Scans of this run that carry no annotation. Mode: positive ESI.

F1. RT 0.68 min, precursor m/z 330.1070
# Dominant (20-100%)
310.1268, 330.1091
# Intermediate (5-20%)
120.0823, 166.0839, 240.0742, 264.1211, 300.0999, 311.1289, 321.1043, 328.1385

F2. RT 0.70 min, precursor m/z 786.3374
# Dominant (20-100%)
97.0294, 143.0699, 203.0893, 221.1011, 325.1293, 383.1498, 441.1930, 622.0261, 786.3451
# Intermediate (5-20%)
539.1829

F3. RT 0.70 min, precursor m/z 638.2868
# Dominant (20-100%)
143.0699, 203.0885, 221.1014, 330.1085, 441.1962
# Intermediate (5-20%)
109.0260, 127.0760, 144.0735, 145.0485, 185.0770

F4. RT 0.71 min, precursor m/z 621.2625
# Dominant (20-100%)
143.0693, 203.0930, 221.1002, 455.9897, 475.9925, 477.9887, 540.0092, 558.0151
# Intermediate (5-20%)
245.9335, 289.9455

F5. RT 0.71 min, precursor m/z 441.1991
# Dominant (20-100%)
143.0696, 185.0817, 203.0925, 221.1078
# Intermediate (5-20%)
85.0268, 117.0905, 127.0405, 220.0696, 267.0963, 437.9271

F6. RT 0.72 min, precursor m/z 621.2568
# Dominant (20-100%)
143.0692, 203.0893, 221.1012, 243.9386, 245.9374, 289.9430, 540.0012
# Intermediate (5-20%)
331.9519, 413.9750, 558.0149

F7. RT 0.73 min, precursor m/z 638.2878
# Dominant (20-100%)
97.0270, 143.0690, 203.0921, 221.1014, 330.1060, 441.1927
# Intermediate (5-20%)
85.0252, 185.0825, 222.1042, 383.1522

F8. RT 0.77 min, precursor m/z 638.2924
# Dominant (20-100%)
143.0698, 185.0786, 203.0907, 221.1011
# Intermediate (5-20%)
97.0262, 240.0777, 330.0998, 349.0311, 441.1883, 559.7081

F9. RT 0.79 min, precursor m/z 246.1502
# Dominant (20-100%)
86.0920, 87.0535, 143.1189, 166.0842, 184.0500, 187.1054, 187.1430, 187.9980, 212.9888, 222.0380

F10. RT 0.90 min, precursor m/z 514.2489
# Dominant (20-100%)
276.1419, 496.2336
# Intermediate (5-20%)
185.0780, 203.8818, 253.0650, 277.1117, 324.0723, 495.8400, 512.2557, 514.2554

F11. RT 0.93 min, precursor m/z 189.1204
# Dominant (20-100%)
86.0976, 132.1015, 143.1173, 189.1236
# Intermediate (5-20%)
95.0226, 95.0851, 139.9793, 171.1127, 172.1153, 178.1108

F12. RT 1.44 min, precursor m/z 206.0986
# Dominant (20-100%)
146.0584, 188.0695
# Intermediate (5-20%)
118.0670, 144.0793, 147.0627, 159.0921, 170.0605, 189.0723
# Minor (0-5%)
132.0764, 160.0757

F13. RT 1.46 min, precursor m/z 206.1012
# Dominant (20-100%)
146.0591, 188.0701
# Intermediate (5-20%)
115.0541, 117.0558, 132.0785, 144.0793, 147.0646, 159.0888, 189.0748
# Minor (0-5%)
188.0373

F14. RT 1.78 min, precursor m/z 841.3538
# Dominant (20-100%)
85.0297, 97.0282, 143.0700, 203.0924, 221.1008, 279.1460
# Intermediate (5-20%)
111.0424, 185.0805, 280.1459, 441.2010

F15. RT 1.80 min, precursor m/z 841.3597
# Dominant (20-100%)
143.0682, 185.0798, 203.0925, 221.1004, 279.1474, 383.1528, 441.2007
# Intermediate (5-20%)
97.0274, 190.0860, 204.0946

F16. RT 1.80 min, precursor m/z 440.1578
# Dominant (20-100%)
440.1543
# Intermediate (5-20%)
181.0451, 210.0649, 251.0920, 276.1544, 300.0986, 330.0935
# Minor (0-5%)
170.0477, 180.0524, 221.0909

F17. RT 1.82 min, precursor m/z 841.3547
# Dominant (20-100%)
143.0698, 203.0924, 221.1001, 279.1432, 441.1974
# Intermediate (5-20%)
144.0729, 155.0725, 185.0822, 222.1059, 383.1551

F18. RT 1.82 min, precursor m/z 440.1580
# Dominant (20-100%)
330.1044, 440.1555
# Intermediate (5-20%)
159.0483, 198.0886, 229.0652, 279.0841, 291.0984, 346.9570, 350.1207, 427.8333

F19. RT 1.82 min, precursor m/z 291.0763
# Dominant (20-100%)
265.0937, 289.0892, 291.0780
# Intermediate (5-20%)
133.0122, 159.0362, 192.0819, 220.9701, 248.9760, 275.1588, 281.0873

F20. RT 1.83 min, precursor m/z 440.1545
# Dominant (20-100%)
330.1097, 440.1578
# Intermediate (5-20%)
98.0614, 148.0360, 199.0256, 249.0800, 294.1657, 321.0996, 336.0979, 350.1195

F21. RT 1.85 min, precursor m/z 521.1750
# Dominant (20-100%)
521.1805
# Intermediate (5-20%)
127.0365, 140.9868, 213.0587, 219.0222, 279.0891, 292.0846, 321.1114, 360.1353, 440.1663

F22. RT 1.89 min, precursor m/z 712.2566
# Dominant (20-100%)
221.1021, 712.2610
# Intermediate (5-20%)
117.0542, 155.0683, 330.1100, 337.0735, 440.1527, 493.5518, 622.1033, 683.2305

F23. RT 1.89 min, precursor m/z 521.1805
# Dominant (20-100%)
521.1805
# Intermediate (5-20%)
114.9885, 221.0355, 259.0490, 298.0689, 308.1664, 330.1082, 390.1069, 442.4856, 479.0827

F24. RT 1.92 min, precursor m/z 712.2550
# Dominant (20-100%)
143.0704, 431.1508, 712.2589
# Intermediate (5-20%)
185.0802, 221.1045, 319.0653, 321.0736, 321.1059, 480.8521, 632.5797

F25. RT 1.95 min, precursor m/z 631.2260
# Dominant (20-100%)
350.1251, 631.2281
# Intermediate (5-20%)
203.0914, 291.0846, 330.1278, 341.1184, 373.0754, 374.4359, 431.1481, 440.1513

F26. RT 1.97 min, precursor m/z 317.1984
# Dominant (20-100%)
87.0433, 175.0974, 263.1480
# Intermediate (5-20%)
114.1046, 131.0686, 233.0822, 245.1333, 264.1517, 298.1505
# Minor (0-5%)
88.0459

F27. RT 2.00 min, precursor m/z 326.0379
# Dominant (20-100%)
175.1261, 246.0470, 260.0201, 261.0411, 279.0190, 279.9987, 295.0139, 308.0314, 308.1671, 324.0744

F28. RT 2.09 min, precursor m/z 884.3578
# Dominant (20-100%)
143.0689, 185.0815, 203.0918, 221.1021, 383.1515
# Intermediate (5-20%)
85.0272, 97.0265, 109.0288, 441.1987, 442.1940

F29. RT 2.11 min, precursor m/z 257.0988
# Dominant (20-100%)
257.0976
# Intermediate (5-20%)
239.1505
# Minor (0-5%)
100.0747, 166.0927, 196.0052, 207.0891, 211.1110, 220.0435, 225.0473, 227.0995

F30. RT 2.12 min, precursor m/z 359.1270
# Dominant (20-100%)
359.1321
# Intermediate (5-20%)
116.0685, 139.0383, 168.0508, 200.1288, 205.0327, 243.1030, 251.0631, 269.0923, 350.1483

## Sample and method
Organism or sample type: Homo sapiens
Acquired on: maXis
Study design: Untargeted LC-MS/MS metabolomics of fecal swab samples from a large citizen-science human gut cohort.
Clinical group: unhealthy (not otherwise specified)
Extract: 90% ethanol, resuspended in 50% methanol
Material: feces
Dataset: AmericanGut3K dataset
Tags: Fecal
Accession: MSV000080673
